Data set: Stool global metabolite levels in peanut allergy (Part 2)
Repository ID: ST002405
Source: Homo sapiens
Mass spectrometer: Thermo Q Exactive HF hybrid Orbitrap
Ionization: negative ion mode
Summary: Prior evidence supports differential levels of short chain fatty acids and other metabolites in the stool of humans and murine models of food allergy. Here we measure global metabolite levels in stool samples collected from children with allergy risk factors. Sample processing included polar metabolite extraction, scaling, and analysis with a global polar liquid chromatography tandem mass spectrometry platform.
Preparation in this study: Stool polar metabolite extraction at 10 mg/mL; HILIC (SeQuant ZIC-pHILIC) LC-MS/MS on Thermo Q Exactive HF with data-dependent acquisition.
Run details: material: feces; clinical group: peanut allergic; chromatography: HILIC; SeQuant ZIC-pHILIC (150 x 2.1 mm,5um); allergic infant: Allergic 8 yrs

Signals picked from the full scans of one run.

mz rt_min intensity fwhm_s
122.024 7.01 3.6e4 20
232.082 7.01 3.5e4 29
143.035 7.03 8.2e4 18
216.033 7.03 5.0e4 18
273.088 7.03 4.5e4 26
245.078 7.03 4.4e4 22
128.035 7.03 4.0e4 9
76.969 7.03 3.5e4 41
299.150 7.06 8.5e4 30
832.359 7.06 5.6e4 66
85.028 7.06 5.0e4 35
171.029 7.08 8.0e4 16
157.086 7.08 3.9e4 32
173.095 7.08 3.6e4 11
74.992 7.08 3.4e4 14
121.029 7.10 1.0e5 14
136.034 7.10 8.9e4 18
170.046 7.10 5.7e4 20
135.066 7.10 5.6e4 7
114.936 7.10 4.6e4 34
190.071 7.10 4.3e4 27
180.107 7.10 4.1e4 23
172.020 7.10 3.6e4 23
135.002 7.10 3.4e4 11
189.040 7.12 6.8e4 43
89.008 7.12 5.8e4 18
95.979 7.12 4.2e4 14
127.039 7.12 4.1e4 19
253.083 7.12 4.1e4 21
299.113 7.12 3.9e4 39
122.024 7.12 3.9e4 17
135.059 7.12 3.7e4 11
189.076 7.12 3.3e4 24
291.108 7.12 3.3e4 41
239.113 7.14 1.3e5 19
204.087 7.14 1.0e5 55
203.103 7.14 1.0e5 29
284.125 7.14 7.6e4 46
312.109 7.14 6.8e4 32
212.056 7.14 5.7e4 43
159.066 7.14 5.4e4 15
73.040 7.14 4.9e4 22
188.092 7.17 1.5e5 33
157.013 7.17 1.3e5 19
89.039 7.17 6.0e4 20
90.027 7.17 5.3e4 24
261.062 7.17 4.6e4 34
144.030 7.17 4.4e4 22
123.901 7.17 4.3e4 16
219.013 7.17 3.8e4 15
330.119 7.17 3.7e4 18
361.114 7.19 7.5e4 28
115.039 7.19 4.6e4 12
350.109 7.19 4.3e4 29
179.037 7.19 3.7e4 18
101.024 7.22 7.4e4 24
135.066 7.22 6.3e4 17
74.993 7.22 4.3e4 18
103.998 7.22 3.8e4 45
121.057 7.24 2.0e5 16
258.098 7.24 1.2e5 21
122.065 7.24 8.5e4 16
154.062 7.24 8.4e4 21
277.116 7.24 6.7e4 41
216.087 7.24 6.6e4 58
202.108 7.24 5.2e4 19
176.056 7.24 4.2e4 24
140.968 7.26 1.6e5 15
321.083 7.26 1.2e5 21
173.056 7.26 1.1e5 18
116.071 7.26 7.4e4 28
115.076 7.26 7.2e4 16
106.040 7.26 5.5e4 14
145.050 7.26 5.0e4 27
127.039 7.26 3.9e4 17
172.102 7.26 3.8e4 19
96.976 7.26 3.8e4 33
181.061 7.26 3.3e4 18
339.093 7.28 8.7e4 22
387.141 7.28 5.5e4 47
89.008 7.28 4.7e4 13
129.055 7.28 4.7e4 16
94.996 7.28 3.5e4 22
165.022 7.30 8.8e4 18
90.027 7.30 5.8e4 15
95.979 7.30 5.2e4 13
199.170 7.30 4.2e4 8
123.901 7.30 3.9e4 11
252.080 7.30 3.7e4 35
211.072 7.30 3.7e4 26
318.660 7.30 3.5e4 11
179.038 7.30 3.4e4 27
199.097 7.32 2.2e5 21
114.019 7.32 1.7e5 16
214.072 7.32 1.4e5 21
71.013 7.32 7.1e4 28
201.040 7.32 6.8e4 26
87.008 7.32 5.5e4 39
318.158 7.32 5.2e4 13
379.161 7.32 5.0e4 35
